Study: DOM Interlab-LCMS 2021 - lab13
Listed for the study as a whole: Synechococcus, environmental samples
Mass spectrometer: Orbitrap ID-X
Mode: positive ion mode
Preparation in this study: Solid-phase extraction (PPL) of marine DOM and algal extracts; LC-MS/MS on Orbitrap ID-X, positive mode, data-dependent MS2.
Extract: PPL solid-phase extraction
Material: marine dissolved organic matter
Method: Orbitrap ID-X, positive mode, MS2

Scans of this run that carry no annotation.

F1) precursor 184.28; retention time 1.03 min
184.32 / 100, 114.08 / 72, 184.28 / 49, 124.20 / 39, 152.22 / 31, 142.23 / 27, 115.08 / 26, 115.08 / 23, 166.29 / 21, 125.18 / 21
57.00 / 20, 110.17 / 19, 96.18 / 15, 166.25 / 14, 166.20 / 13, 132.10 / 13, 119.09 / 13, 100.17 / 12

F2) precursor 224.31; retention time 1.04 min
114.08 / 100, 142.10 / 56, 224.35 / 37, 160.13 / 24, 132.11 / 17, 93.16 / 15, 98.07 / 10, 165.22 / 10, 224.39 / 9, 57.00 / 8
121.18 / 7, 224.31 / 7, 73.01 / 6, 79.13 / 5, 58.12 / 4, 156.13 / 4, 91.04 / 3

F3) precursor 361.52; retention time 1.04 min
361.52 / 100, 269.38 / 24, 328.45 / 9, 296.39 / 7, 346.48 / 5, 268.37 / 5, 244.35 / 4, 184.27 / 3, 297.40 / 3, 315.43 / 3
270.38 / 2, 331.48 / 2, 293.40 / 2, 287.41 / 2, 213.30 / 2, 316.44 / 1

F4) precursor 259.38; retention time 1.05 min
259.39 / 100, 244.35 / 26, 184.27 / 25, 213.30 / 11, 185.28 / 6, 223.33 / 5, 212.29 / 3, 151.24 / 2, 259.42 / 2, 199.31 / 2
163.25 / 2, 170.25 / 2, 208.29 / 2, 241.36 / 1, 214.31 / 1, 211.32 / 1

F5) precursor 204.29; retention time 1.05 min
138.19 / 100, 126.18 / 46, 144.21 / 39, 84.13 / 35, 96.14 / 20, 98.16 / 14, 168.23 / 11, 186.26 / 9, 97.12 / 7, 60.10 / 6
204.29 / 6, 109.14 / 6, 69.10 / 4, 204.33 / 4, 81.11 / 4, 127.17 / 4, 80.13 / 3

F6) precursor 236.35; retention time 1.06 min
138.19 / 100, 126.18 / 56, 144.21 / 37, 84.13 / 35, 236.36 / 20, 186.26 / 19, 204.29 / 19, 168.23 / 17, 98.16 / 13, 96.14 / 11
236.40 / 6, 60.10 / 6, 97.12 / 6, 236.33 / 5, 109.14 / 4, 127.16 / 4, 236.35 / 3

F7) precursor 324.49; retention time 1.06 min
324.49 / 100, 146.23 / 72, 292.43 / 68, 306.46 / 62, 130.22 / 55, 74.13 / 35, 160.26 / 30, 85.11 / 26, 274.40 / 24, 116.19 / 20
87.13 / 19, 324.50 / 16, 98.16 / 15, 127.16 / 12, 128.20 / 12, 84.13 / 12, 115.19 / 10, 118.20 / 10

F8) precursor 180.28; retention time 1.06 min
180.28 / 100, 180.27 / 23, 107.18 / 19, 121.21 / 8, 110.14 / 4, 120.20 / 3, 180.32 / 2, 153.19 / 2, 180.24 / 2, 148.22 / 2
137.22 / 1, 114.08 / 1, 128.17 / 1

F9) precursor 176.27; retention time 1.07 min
84.13 / 100, 116.19 / 42, 144.21 / 28, 56.11 / 24, 176.27 / 9, 159.22 / 6, 158.24 / 5, 144.24 / 5, 98.16 / 4, 74.13 / 4

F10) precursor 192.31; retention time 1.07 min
74.13 / 100, 99.14 / 55, 118.20 / 52, 192.31 / 47, 160.26 / 44, 192.33 / 35, 192.29 / 32, 60.10 / 29, 71.12 / 23, 65.10 / 18
84.13 / 18, 98.16 / 16, 97.16 / 14, 86.15 / 11, 113.17 / 11, 66.11 / 10, 128.15 / 9, 93.13 / 6

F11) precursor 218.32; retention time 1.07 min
138.19 / 100, 126.18 / 44, 218.33 / 33, 84.13 / 30, 98.16 / 29, 115.09 / 22, 96.14 / 22, 177.15 / 22, 218.35 / 17, 140.21 / 15
195.18 / 15, 144.21 / 15, 168.23 / 14, 85.11 / 12, 218.32 / 12, 158.24 / 10, 60.10 / 10, 97.12 / 8

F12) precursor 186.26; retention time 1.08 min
138.19 / 100, 144.21 / 62, 126.18 / 43, 186.33 / 30, 98.16 / 27, 96.14 / 27, 186.26 / 26, 186.30 / 16, 84.13 / 16, 168.30 / 15
168.23 / 13, 97.12 / 12, 186.18 / 12, 60.10 / 10, 109.14 / 9, 70.13 / 8, 81.11 / 8, 83.13 / 6
